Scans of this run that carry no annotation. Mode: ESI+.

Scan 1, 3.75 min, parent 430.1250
173.0531 29
183.8657 17
185.8649 24
207.0529 42
208.8658 39
218.0219 23
249.9281 31
342.1779 37
398.1510 51
398.3138 22
410.0376 25
412.0846 100
428.0206 68
428.1970 29

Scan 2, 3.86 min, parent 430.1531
358.1389 13
359.1169 2
386.1090 100
386.3165 8
387.1279 26

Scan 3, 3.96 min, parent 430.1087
125.9905 5
236.9905 8
282.9907 6
358.0591 22
368.9901 6
384.0177 5
385.1321 17
386.1833 100
387.0598 19
387.1501 5
409.9991 12
413.1470 6
414.0234 7
428.0278 21

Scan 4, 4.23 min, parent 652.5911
265.0847 20
329.9290 10
353.1368 22
364.0217 9
414.9904 9
518.1471 10
520.0732 49
547.2425 14
574.2721 9
618.3028 9
634.2133 22
634.8900 15
635.3621 100
636.1500 23

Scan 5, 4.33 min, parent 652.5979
219.8968 8
399.7722 8
404.8652 8
424.7406 11
434.8343 8
520.1234 100
521.1173 32
530.2095 19
539.0728 21
570.6512 10
606.3655 10
632.0740 15
633.1235 10
635.1155 14

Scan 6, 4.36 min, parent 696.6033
254.8656 42
336.9593 30
382.7406 58
421.9589 30
494.0534 31
554.1176 33
564.2092 25
613.0235 46
620.3654 54
654.2210 49
660.0762 24
678.5263 33
679.3611 100
680.2723 42

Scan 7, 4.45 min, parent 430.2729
127.9593 61
151.0217 18
182.9908 28
197.9593 29
208.9280 31
225.0695 32
337.9282 51
370.1084 41
384.0219 38
386.9747 30
394.1783 21
410.1338 100
410.9306 25
412.1148 67

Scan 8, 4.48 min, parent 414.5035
145.0641 8
190.1468 5
192.2405 10
202.1469 8
209.0111 8
233.9280 10
343.1779 12
353.0621 6
370.1471 8
394.1445 9
396.1085 12
397.0843 12
412.1110 100
412.3123 12

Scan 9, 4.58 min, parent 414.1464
145.0217 44
149.9589 29
153.1467 18
191.9595 48
210.0206 16
224.9261 12
285.0207 14
312.8600 9
343.0529 50
394.0846 20
394.8352 52
396.1158 40
397.1082 86
412.1497 100

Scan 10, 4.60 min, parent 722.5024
324.0847 18
378.1126 30
412.0940 56
413.0956 36
438.9280 20
574.3395 60
575.2694 30
576.1908 83
691.1113 19
702.0394 29
702.4025 35
704.3284 79
706.3157 29
720.3157 100

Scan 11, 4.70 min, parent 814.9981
458.1161 48
496.1326 41
542.9906 60
545.1172 37
588.2365 45
614.0218 42
683.5204 42
684.8342 37
706.0221 42
750.1161 38
769.3655 48
796.4164 100
797.0181 39
797.5770 83

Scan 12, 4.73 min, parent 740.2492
414.1902 10
430.0894 8
432.1306 40
592.0842 7
592.3936 16
593.2433 8
594.3089 100
595.3909 27
596.2811 9
702.9828 8
720.2952 14
721.1240 6
721.6217 5
738.4568 14

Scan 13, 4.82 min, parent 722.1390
396.1227 5
398.1245 3
412.1498 14
413.1368 3
414.1417 41
415.1260 6
574.2939 17
575.2684 12
576.2699 100
576.4938 7
577.3404 33
578.3049 7
704.3929 8
720.4234 18

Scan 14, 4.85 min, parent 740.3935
395.9903 63
397.1844 36
412.0891 100
414.1723 74
432.1901 40
558.2976 34
592.2933 36
594.2749 54
696.3030 29
720.2567 39
721.4096 53
722.6187 36
738.2827 40
738.5134 32

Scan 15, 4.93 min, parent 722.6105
379.1422 2
396.1393 4
398.1985 6
414.1246 33
415.1805 11
416.1632 2
576.3003 100
577.3075 32
577.4875 6
578.2726 5
720.3279 5

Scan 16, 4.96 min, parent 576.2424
374.8968 32
396.1175 54
399.1163 39
409.0530 45
414.1386 100
415.1536 84
430.0209 42
463.8953 40
534.2114 35
556.8033 46
558.1615 40
558.4041 35
559.1783 43
573.9601 36

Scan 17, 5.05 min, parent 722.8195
378.1503 39
379.1515 12
396.1464 17
413.1999 11
414.1316 26
415.1920 9
558.2953 7
576.2545 100
577.2145 21
578.3889 10
704.3073 43
704.5244 22
705.3521 30
720.3907 12

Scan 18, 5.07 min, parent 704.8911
364.0532 5
378.1053 8
379.1710 6
396.1656 22
398.2154 8
418.8968 5
558.3306 100
559.2671 31
560.2730 67
590.2134 6
632.2095 10
675.5530 4
685.2857 6
685.8344 4

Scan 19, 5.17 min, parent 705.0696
362.1600 3
364.1066 100
365.1842 16
378.1704 14
379.1410 56
380.1387 47
381.1416 10
396.1190 22
397.1937 4
398.1180 6
558.2720 67
559.2168 19
559.4271 4
560.2882 13

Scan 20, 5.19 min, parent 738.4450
396.1389 51
430.1010 26
554.4605 20
560.2153 81
560.4644 29
561.2875 19
592.3965 23
685.3751 18
700.1111 25
705.9985 28
719.2793 31
719.4887 18
720.3571 100
721.3966 23

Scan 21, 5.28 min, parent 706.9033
380.2054 6
398.1606 30
399.2077 9
560.2917 100
560.5679 5
561.3179 36
562.2917 6

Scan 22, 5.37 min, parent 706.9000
380.2048 7
398.1710 34
399.1660 11
560.3065 100
560.5150 11
561.3035 35
562.3097 8
704.3643 2

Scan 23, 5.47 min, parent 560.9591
366.0475 10
367.1780 3
378.7050 4
379.0098 5
380.1727 24
381.1110 12
383.9925 3
386.2093 4
398.1682 100
399.1935 22
461.2717 4
526.0843 4
544.0819 4
544.5273 10

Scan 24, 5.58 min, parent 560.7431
309.8375 32
367.1847 23
369.0826 35
380.1335 26
398.2021 100
414.1227 38
430.0533 25
432.1183 28
444.0936 46
529.0414 41
541.0891 25
541.3999 29
542.1864 31
558.1899 30

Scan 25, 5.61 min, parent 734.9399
380.1329 16
398.1221 46
399.1929 18
426.1052 10
542.2100 13
560.2950 100
561.3308 35
588.3218 62
589.2899 40
618.3470 18
688.3737 73
688.5406 18
689.3507 39
732.4585 17

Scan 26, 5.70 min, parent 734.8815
380.1212 12
398.1772 31
512.2346 8
520.8975 8
560.2772 37
588.3022 100
589.3016 35
619.3416 10
688.3823 36
688.8291 10
689.4084 13
698.0402 9
718.3284 12
732.3500 19

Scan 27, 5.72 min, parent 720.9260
380.1390 3
395.2821 3
412.1561 30
413.2196 12
444.8969 2
574.3300 100
575.2571 33
576.3752 8
589.3970 2
688.3598 7
701.0316 4
703.3640 3
704.3799 7
718.4453 2

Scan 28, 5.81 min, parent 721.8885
204.0687 17
380.1674 17
414.2797 9
415.1167 9
560.2852 14
574.3331 73
575.2709 24
576.3016 19
690.3734 100
691.3597 32
704.3569 81
704.6674 32
705.3664 30
719.4540 18

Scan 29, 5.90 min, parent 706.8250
366.1749 3
380.1868 5
381.2043 3
398.1259 29
399.1433 10
560.2981 100
561.2849 33
562.3005 7

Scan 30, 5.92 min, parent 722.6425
380.1730 83
381.1876 57
576.2417 74
577.4083 62
579.0533 90
579.2292 50
618.4573 86
674.8201 44
690.9855 49
703.2990 89
704.3207 100
705.3973 98
706.2327 54
720.5029 76

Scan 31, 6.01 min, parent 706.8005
253.0283 2
366.1939 2
380.1800 5
398.1728 27
399.0276 3
427.1074 3
560.2923 100
560.9546 2
561.3019 29
562.3180 11
579.0533 2
686.2770 2

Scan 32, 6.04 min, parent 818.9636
398.1460 6
560.3135 25
561.2407 11
618.3467 12
630.3403 5
704.3745 100
705.3934 51
706.3397 25
706.4961 5
707.4113 6
798.4221 10
799.4108 12
801.1495 5
816.5657 6

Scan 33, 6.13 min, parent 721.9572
209.0789 8
250.9822 16
377.1120 22
379.0663 6
380.1168 8
395.1158 28
396.1769 8
398.1238 9
413.1084 14
414.1402 8
575.2291 23
598.2003 6
703.3809 100
704.4002 36

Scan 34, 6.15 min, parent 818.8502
380.1273 5
398.1004 5
399.1576 4
426.1394 4
560.3034 29
561.3228 17
562.3389 7
672.3919 6
704.4303 100
704.8414 3
705.3941 39
706.4279 24
774.3784 4
798.3560 7

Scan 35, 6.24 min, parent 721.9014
237.0842 24
377.0920 16
380.1786 19
395.1158 15
397.1120 20
415.0666 24
472.9937 20
575.3091 29
623.2717 17
688.2872 20
703.3806 100
704.2408 19
704.4760 30
705.3063 23

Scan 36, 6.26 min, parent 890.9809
381.2078 3
398.1636 6
560.3226 14
561.2839 6
618.4213 3
706.3746 28
706.6083 3
707.4166 13
744.4517 100
744.6147 12
745.4570 47
746.4099 10
746.5756 4
846.5260 5

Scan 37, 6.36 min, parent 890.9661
398.2050 18
560.2721 92
561.3712 19
618.3420 19
619.3516 11
706.3733 65
707.4160 35
744.4670 100
745.4899 37
746.3794 15
746.5834 13
855.3661 18
857.2482 11
871.0936 17

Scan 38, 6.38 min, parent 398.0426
156.9904 100
182.9892 13
210.9589 26
282.0125 4
396.1777 27

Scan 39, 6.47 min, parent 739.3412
241.0532 16
253.0625 19
424.9730 15
429.0703 47
431.0645 15
512.9289 22
575.2432 19
591.2810 20
593.3311 19
623.1782 14
649.0650 14
720.1058 19
721.3188 100
722.2847 16

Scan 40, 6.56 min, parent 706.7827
360.9592 3
398.1559 23
399.2349 5
432.9281 3
501.9600 3
560.2830 100
561.2756 33
562.1896 4
593.0848 4
660.1782 3
664.2433 3
670.0945 4
687.2982 4
688.4914 4

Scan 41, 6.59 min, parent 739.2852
271.0542 57
365.0533 42
395.1138 42
413.0279 71
592.2286 74
677.3965 44
684.5543 74
712.5232 71
719.0677 86
719.2838 100
719.4619 49
720.3911 49
721.0234 84
721.3742 75

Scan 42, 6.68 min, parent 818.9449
380.0764 12
398.1969 11
399.0916 6
526.2096 5
543.8896 6
672.4346 6
673.5114 6
674.3755 6
704.4345 100
705.4080 47
706.4384 18
798.3293 9
800.0265 8
816.6038 6

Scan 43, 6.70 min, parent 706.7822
334.9421 7
349.0243 8
351.0536 9
398.1124 50
546.1470 8
560.3430 100
561.2959 47
562.3041 15
563.4056 10
686.0294 11
686.9363 7
687.3801 13
689.3174 7
690.1468 8

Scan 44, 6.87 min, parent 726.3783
270.8032 10
326.0844 6
395.9342 6
396.1466 9
422.8970 8
440.1471 100
441.0668 14
537.2414 7
650.3226 6
682.3147 7
694.3355 21
708.3112 11
709.2731 6
710.3781 6

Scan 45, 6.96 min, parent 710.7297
296.9922 5
365.0107 8
382.9307 7
508.0728 5
536.1104 7
656.2863 21
657.2961 6
664.3435 5
672.2784 9
674.2803 100
675.2819 38
675.4763 5
692.2743 25
693.2563 20

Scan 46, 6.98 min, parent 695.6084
350.7920 36
382.1025 14
386.1783 25
394.0161 13
473.0531 30
479.1030 16
659.3185 19
660.3572 38
666.3309 13
675.2714 36
676.2542 41
677.2422 100
678.2177 51
679.2425 17

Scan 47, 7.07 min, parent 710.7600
238.8925 75
254.8972 39
381.3831 34
394.1080 31
399.9301 44
418.9905 32
494.0531 33
509.8342 37
551.1227 35
641.0531 34
687.3659 37
692.0804 45
708.3393 100
708.6125 32

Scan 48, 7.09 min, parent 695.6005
393.0571 35
428.0842 40
445.8669 33
481.0220 32
502.0872 48
571.4501 29
634.2804 45
636.9283 32
659.1071 32
665.0219 30
675.4437 57
677.1453 100
678.2410 90
680.8970 36

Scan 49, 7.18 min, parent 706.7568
262.8969 8
366.0564 14
398.2704 27
399.2519 9
560.2899 100
561.2909 35
578.0243 10
602.3345 15
644.1780 9
659.2549 9
670.1602 24
673.3517 7
686.1705 9
687.1895 9

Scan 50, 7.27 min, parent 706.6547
380.1595 13
398.1815 62
412.1473 13
560.3159 100
561.1831 28
561.4166 26
562.3252 9
613.1483 9
641.0532 10
642.1580 12
668.3030 13
674.1157 9
689.0074 17
689.3071 11

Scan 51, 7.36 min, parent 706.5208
398.1127 33
485.9258 8
499.9044 16
500.0923 8
510.8698 11
534.0957 8
560.2718 100
561.3066 45
562.2889 14
590.0842 9
671.2189 9
686.2928 12
687.0995 10
689.3306 7

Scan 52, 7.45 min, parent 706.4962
238.8407 15
348.0847 12
369.0843 12
398.2356 13
400.1467 12
403.9598 11
415.1422 15
560.2964 100
560.4335 14
561.2508 42
562.1992 13
639.2823 10
687.0621 41
688.9908 19

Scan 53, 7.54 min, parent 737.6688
295.0011 13
392.8942 13
393.1751 8
411.1452 44
412.0850 27
429.1067 100
430.1541 22
557.2104 6
590.9662 12
591.2875 82
592.2200 25
718.1840 8
719.3607 20
720.2656 10

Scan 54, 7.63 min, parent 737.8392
325.0942 5
365.0163 5
393.1448 9
411.0430 20
429.1197 100
430.0822 19
573.1401 6
591.2919 43
592.2782 16
615.3203 6
701.2698 6
709.0229 7
719.2901 9
720.0982 4

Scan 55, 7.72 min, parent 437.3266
164.9243 12
230.0530 18
272.8968 10
275.0844 16
290.8969 26
303.0051 100
303.8709 17
304.9276 10
325.0539 9
376.7411 13
406.9903 10
417.0534 11
418.1153 8
419.1778 8

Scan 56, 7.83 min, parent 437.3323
197.0843 78
261.0526 21
272.9595 31
302.8343 22
303.0447 35
313.9277 32
325.0526 34
354.9603 30
392.0219 100
407.9811 66
408.8975 87
418.0620 41
419.1217 52
424.8652 28

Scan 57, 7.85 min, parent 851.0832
436.9417 100
536.2428 40
586.3657 27
623.2265 42
675.3376 28
722.9283 30
749.6798 37
760.2245 46
795.4913 54
814.2953 32
821.0845 28
831.1841 35
831.3787 65
833.3254 62

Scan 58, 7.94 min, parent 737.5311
436.9887 100
437.9953 45
522.8975 45
592.0806 43
601.9944 33
605.2407 35
647.0533 30
683.3337 38
691.1257 30
702.1483 33
717.2318 77
717.6505 30
720.0880 44
721.3659 30

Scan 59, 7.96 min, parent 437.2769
187.0844 6
206.9278 9
209.9278 8
241.0217 18
261.9592 6
273.8029 5
302.9757 100
305.0453 7
308.1468 8
349.9900 5
359.9912 7
361.0533 7
416.9908 5
418.9591 13

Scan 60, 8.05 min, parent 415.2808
114.9792 4
119.0573 100
120.0852 6
126.8348 2
133.0319 12
144.9231 4
246.9303 6
250.9243 3
258.8434 2
276.9484 17
278.9861 15
294.8978 39
397.0096 19
398.0111 5

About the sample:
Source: Fungi
Acquired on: amaZon X
Preparation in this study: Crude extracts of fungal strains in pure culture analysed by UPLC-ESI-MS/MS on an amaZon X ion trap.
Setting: root endosphere isolate
Method: UPLC-ESI-MS/MS, amaZon X
Material: crude extract of pure fungal culture
Project: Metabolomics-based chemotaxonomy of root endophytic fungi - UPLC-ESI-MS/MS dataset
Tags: Endophytes, Fungi
Accession: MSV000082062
